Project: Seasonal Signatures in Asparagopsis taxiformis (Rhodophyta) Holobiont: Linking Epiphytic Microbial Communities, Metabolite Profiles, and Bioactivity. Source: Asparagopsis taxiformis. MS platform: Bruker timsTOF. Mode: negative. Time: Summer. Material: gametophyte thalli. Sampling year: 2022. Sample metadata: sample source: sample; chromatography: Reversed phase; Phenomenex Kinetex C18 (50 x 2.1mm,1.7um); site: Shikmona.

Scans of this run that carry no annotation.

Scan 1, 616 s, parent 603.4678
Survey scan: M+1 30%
<10%:
272.235,347.230,364.234
10-40%:
116.928,255.234
>40%:
126.905,269.250,603.467

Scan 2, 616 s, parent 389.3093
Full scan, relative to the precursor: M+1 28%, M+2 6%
>40%:
329.289,389.305

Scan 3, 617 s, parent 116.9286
>40%:
100.927,116.928

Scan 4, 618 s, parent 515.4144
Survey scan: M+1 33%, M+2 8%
>40%:
515.414

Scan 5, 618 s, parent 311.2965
10-40%:
214.186
>40%:
311.294

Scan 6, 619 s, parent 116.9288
10-40%:
100.926
>40%:
116.929

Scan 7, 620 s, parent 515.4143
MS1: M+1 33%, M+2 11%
>40%:
515.412

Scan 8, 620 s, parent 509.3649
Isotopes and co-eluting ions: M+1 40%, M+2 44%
>40%:
126.901,363.186

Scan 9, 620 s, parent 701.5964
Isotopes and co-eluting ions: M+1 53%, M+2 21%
<10%:
255.234,313.294,408.151,456.266,476.278,477.279,496.289,516.289,644.579
10-40%:
312.291,643.576
>40%:
641.573,642.575

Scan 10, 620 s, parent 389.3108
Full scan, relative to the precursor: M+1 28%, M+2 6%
>40%:
329.292,330.293

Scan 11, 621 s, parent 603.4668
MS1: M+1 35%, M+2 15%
<10%:
255.221,467.215
10-40%:
255.234,256.237,347.229
>40%:
126.906,603.467

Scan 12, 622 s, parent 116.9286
10-40%:
100.926
>40%:
116.929

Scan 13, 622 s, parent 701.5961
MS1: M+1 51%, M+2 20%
<10%:
126.903,264.989,312.289,313.292,372.830,457.273,476.278,496.276,516.273,516.288,641.528,641.634,644.566
10-40%:
643.575
>40%:
641.573,642.577

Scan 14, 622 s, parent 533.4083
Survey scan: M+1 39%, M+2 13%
<10%:
126.904,219.087,457.330,473.346,473.756,475.388
10-40%:
474.388
>40%:
473.386

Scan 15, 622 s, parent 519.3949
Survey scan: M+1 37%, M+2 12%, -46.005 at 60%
<10%:
473.345,473.425,475.409
10-40%:
474.387,475.384
>40%:
473.387

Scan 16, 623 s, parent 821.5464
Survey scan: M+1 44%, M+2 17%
<10%:
116.928,126.907,255.231,692.447,819.536
>40%:
821.545

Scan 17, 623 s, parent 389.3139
10-40%:
169.156,331.287
>40%:
329.289

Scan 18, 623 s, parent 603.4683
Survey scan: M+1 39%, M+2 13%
<10%:
271.230,442.504
10-40%:
256.238,269.244,347.223
>40%:
126.906,255.233,603.468

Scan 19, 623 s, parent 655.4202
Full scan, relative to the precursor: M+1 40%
10-40%:
437.252
>40%:
655.425

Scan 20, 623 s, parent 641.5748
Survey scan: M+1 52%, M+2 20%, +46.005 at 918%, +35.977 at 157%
10-40%:
126.905,161.099,162.105,311.300,456.327
>40%:
641.578

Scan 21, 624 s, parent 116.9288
10-40%:
100.926
>40%:
116.929

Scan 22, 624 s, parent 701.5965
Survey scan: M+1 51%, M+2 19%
<10%:
116.928,312.290,313.297,476.277,516.291,641.370,641.908,642.491
10-40%:
643.578
>40%:
641.573,642.576

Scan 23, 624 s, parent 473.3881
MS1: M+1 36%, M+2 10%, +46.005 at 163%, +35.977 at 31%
<10%:
358.297,458.351
10-40%:
457.354
>40%:
473.386

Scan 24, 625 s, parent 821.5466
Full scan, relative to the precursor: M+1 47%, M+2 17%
<10%:
116.928,346.167
10-40%:
126.906
>40%:
821.546

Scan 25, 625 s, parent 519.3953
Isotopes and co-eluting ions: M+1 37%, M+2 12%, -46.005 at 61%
<10%:
387.273
10-40%:
474.390,475.384
>40%:
473.385

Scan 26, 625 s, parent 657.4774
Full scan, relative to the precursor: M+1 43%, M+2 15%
10-40%:
281.248,438.262
>40%:
255.233,655.424,657.479

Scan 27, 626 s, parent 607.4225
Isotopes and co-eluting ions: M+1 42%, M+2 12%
>40%:
130.944

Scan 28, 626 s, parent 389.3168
10-40%:
330.284
>40%:
329.289

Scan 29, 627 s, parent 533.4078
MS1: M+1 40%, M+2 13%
<10%:
126.904,219.088,311.174,366.304,457.353,473.329,474.112
10-40%:
475.389
>40%:
473.386,474.387

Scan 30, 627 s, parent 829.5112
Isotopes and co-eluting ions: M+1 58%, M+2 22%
<10%:
126.905,161.045,253.093,275.203,303.224,360.179,485.273,538.306,539.314,769.495
10-40%:
250.189,302.221,537.305,785.673
>40%:
249.186,301.218

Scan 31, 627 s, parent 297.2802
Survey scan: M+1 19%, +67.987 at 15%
10-40%:
221.070
>40%:
297.281

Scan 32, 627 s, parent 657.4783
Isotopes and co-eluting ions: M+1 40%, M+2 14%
10-40%:
126.904,281.245,374.235,655.402,655.426
>40%:
657.477

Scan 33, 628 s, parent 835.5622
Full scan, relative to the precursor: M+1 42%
10-40%:
116.930,191.075,777.540,787.656,788.665,788.683
>40%:
126.904,255.233,303.236,835.559

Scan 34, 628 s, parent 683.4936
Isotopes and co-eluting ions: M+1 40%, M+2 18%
>40%:
281.249,312.293,533.353,683.493

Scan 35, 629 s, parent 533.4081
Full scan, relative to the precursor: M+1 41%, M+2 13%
<10%:
126.906,219.091,220.084,387.276,457.355,474.670,475.389
10-40%:
474.388
>40%:
473.385

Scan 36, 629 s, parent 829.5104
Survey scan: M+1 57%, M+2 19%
<10%:
126.905,134.894,284.203,302.208,494.892,531.369,538.314,827.493,827.562
10-40%:
250.192,275.201,302.223,485.279,537.307,769.483,785.672
>40%:
249.187,301.218

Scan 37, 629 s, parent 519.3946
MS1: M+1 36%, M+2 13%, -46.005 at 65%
<10%:
473.352,475.378,484.282
10-40%:
474.390
>40%:
473.384

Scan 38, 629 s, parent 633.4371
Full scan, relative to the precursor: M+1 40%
>40%:
161.045

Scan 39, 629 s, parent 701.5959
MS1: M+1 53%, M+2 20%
<10%:
312.282,312.292,641.610,643.578,644.575
>40%:
641.574,642.576

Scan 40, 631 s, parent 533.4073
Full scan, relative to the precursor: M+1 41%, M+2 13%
<10%:
126.906,219.090,457.353,475.386
10-40%:
474.388
>40%:
473.385

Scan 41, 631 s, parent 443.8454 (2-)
10-40%:
342.300,366.161,423.345,476.344,503.381
>40%:
112.985,365.165

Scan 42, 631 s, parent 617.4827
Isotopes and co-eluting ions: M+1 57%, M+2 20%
<10%:
284.267,531.406,565.223
10-40%:
269.250,283.261,364.190,603.446
>40%:
363.186,531.373,532.377,601.452,602.454,617.481

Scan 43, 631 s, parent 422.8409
>40%:
365.166

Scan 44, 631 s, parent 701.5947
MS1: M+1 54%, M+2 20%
<10%:
312.291,457.263
10-40%:
643.576
>40%:
641.574,642.576

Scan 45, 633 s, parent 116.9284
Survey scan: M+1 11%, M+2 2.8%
10-40%:
100.926
>40%:
116.928

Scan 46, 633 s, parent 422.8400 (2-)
>40%:
342.303,365.165

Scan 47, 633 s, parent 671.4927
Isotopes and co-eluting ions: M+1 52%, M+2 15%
<10%:
269.242,282.254,282.279,374.228
10-40%:
116.929,117.928,126.907,269.250,281.246,339.325,611.313
>40%:
671.494

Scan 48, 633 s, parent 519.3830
<10%:
329.290,475.374,475.391
10-40%:
474.387
>40%:
473.386

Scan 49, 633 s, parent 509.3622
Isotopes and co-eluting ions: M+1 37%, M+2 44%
>40%:
509.265

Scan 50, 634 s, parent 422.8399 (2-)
>40%:
365.167,422.841

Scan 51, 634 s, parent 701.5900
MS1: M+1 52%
<10%:
312.289,476.279,642.199
10-40%:
643.575
>40%:
641.573,642.577
